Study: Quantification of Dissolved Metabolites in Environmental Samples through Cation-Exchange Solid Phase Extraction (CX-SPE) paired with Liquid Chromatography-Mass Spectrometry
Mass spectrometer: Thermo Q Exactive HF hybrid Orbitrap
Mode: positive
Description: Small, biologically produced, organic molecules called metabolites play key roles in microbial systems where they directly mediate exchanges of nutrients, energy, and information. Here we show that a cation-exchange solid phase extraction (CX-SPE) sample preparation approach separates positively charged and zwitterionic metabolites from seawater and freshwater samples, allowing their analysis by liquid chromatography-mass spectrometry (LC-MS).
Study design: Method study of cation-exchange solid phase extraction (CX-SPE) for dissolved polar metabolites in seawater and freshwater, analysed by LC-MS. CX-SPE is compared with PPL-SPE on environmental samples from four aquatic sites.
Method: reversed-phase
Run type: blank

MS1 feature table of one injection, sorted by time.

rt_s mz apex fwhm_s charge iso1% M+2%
214 218.097 1.0e5 4 - - -
214 333.589 9.8e4 4 - - -
214 298.722 8.7e4 4 - - -
214 207.102 2.1e5 4 - - -
214 157.086 1.5e5 3 - - -
214 208.035 3.2e5 3 2 19 -
214 259.017 1.1e5 5 - - -
214 300.341 8.5e4 2 - - -
214 220.028 1.3e5 4 - - -
214 175.097 1.2e5 3 - - -
214 150.091 1.0e5 5 - - -
214 225.112 7.8e4 4 - - -
214 190.025 7.7e4 3 - - -
215 99.532 3.2e5 165 - - -
215 299.795 1.4e5 2 - - -
215 234.034 1.2e5 4 - - -
215 271.118 1.0e5 5 - - -
215 243.044 3.5e5 4 1 11 -
215 222.510 1.0e5 2 - - -
215 226.045 8.0e4 4 - - -
215 97.065 7.8e4 65 - - -
215 216.095 2.5e5 22 - - -
215 157.134 1.8e5 5 - - -
215 253.107 1.2e5 5 - - -
215 99.014 9.5e4 4 - - -
215 278.139 9.0e4 5 - - -
216 110.522 1.9e5 4 - - -
216 202.144 8.0e4 4 - - -
216 161.060 1.1e5 5 - - -
216 102.533 1.0e5 3 - - -
216 218.081 9.6e4 4 - - -
216 193.068 8.9e4 4 - - -
217 242.139 2.8e5 4 1 18 -
218 460.312 1.9e5 5 - - -
218 415.254 1.8e5 4 1 24 -
218 136.076 1.6e5 5 - - -
219 438.239 8.2e4 5 - - -
219 206.118 1.5e5 5 - - -
219 113.060 1.7e5 4 - - -
219 264.181 7.7e4 4 - - -
220 437.236 4.1e5 5 - - -
220 200.128 1.8e5 4 - - -
221 191.070 1.1e5 4 - - -
221 130.123 1.6e5 6 - - -
222 102.533 1.0e5 5 - - -
222 110.522 2.2e5 10 - - -
222 313.049 2.6e5 3 1 12 -
222 204.139 1.5e5 4 - - -
222 260.128 9.6e4 4 - - -
223 446.260 2.1e5 3 1 24 -
223 195.088 2.1e5 37 - - -
223 234.134 4.3e5 4 1 13 -
223 173.081 3.4e5 3 - - -
224 239.089 4.1e5 4 1 10 -
224 208.133 1.4e5 22 - - -
224 155.070 8.1e4 5 - - -
225 300.123 1.1e5 7 - - -
225 233.129 9.2e4 4 - - -
225 290.175 8.3e4 8 - - -
225 181.086 1.1e5 5 - - -
225 99.014 8.1e4 7 - - -
226 164.071 1.8e5 4 - - -
226 317.030 1.3e5 3 - - -
226 102.533 1.1e5 4 - - -
226 198.149 4.2e5 44 - - -
227 151.039 1.8e5 4 - - -
227 102.533 1.2e5 3 - - -
227 99.014 8.2e4 1 - - -
227 183.102 3.3e5 4 1 11 -
227 181.034 8.1e4 267 - - -
227 216.096 2.2e5 92 - - -
227 256.137 9.1e4 5 - - -
228 161.057 2.7e5 5 - - -
228 310.238 1.5e5 4 - - -
228 166.123 1.8e5 6 - - -
229 233.157 2.2e5 7 1 16 -
229 266.175 1.9e5 4 - - -
229 215.146 9.9e4 7 - - -
229 222.510 8.0e4 2 - - -
229 323.077 1.3e5 4 - - -
229 161.099 1.3e5 12 - - -
230 255.944 1.9e5 210 - - -
230 195.081 7.8e4 3 - - -
230 167.549 2.0e5 160 - - -
230 246.170 7.6e4 4 - - -
230 260.165 1.6e5 5 - - -
231 180.066 1.3e5 4 - - -
231 99.014 9.1e4 4 - - -
231 225.112 1.1e5 6 - - -
232 236.113 2.8e5 4 - - -
232 264.144 8.3e4 3 - - -
232 210.538 2.9e5 3 2 20 -
232 231.051 2.2e5 3 2 27 -
232 159.065 1.5e5 4 - - -
233 213.110 2.3e5 4 - - -
233 208.154 1.5e5 4 - - -
233 219.543 1.5e5 3 - - -
233 314.175 1.1e5 4 - - -
233 205.060 1.1e5 4 - - -
233 410.163 8.9e4 4 - - -
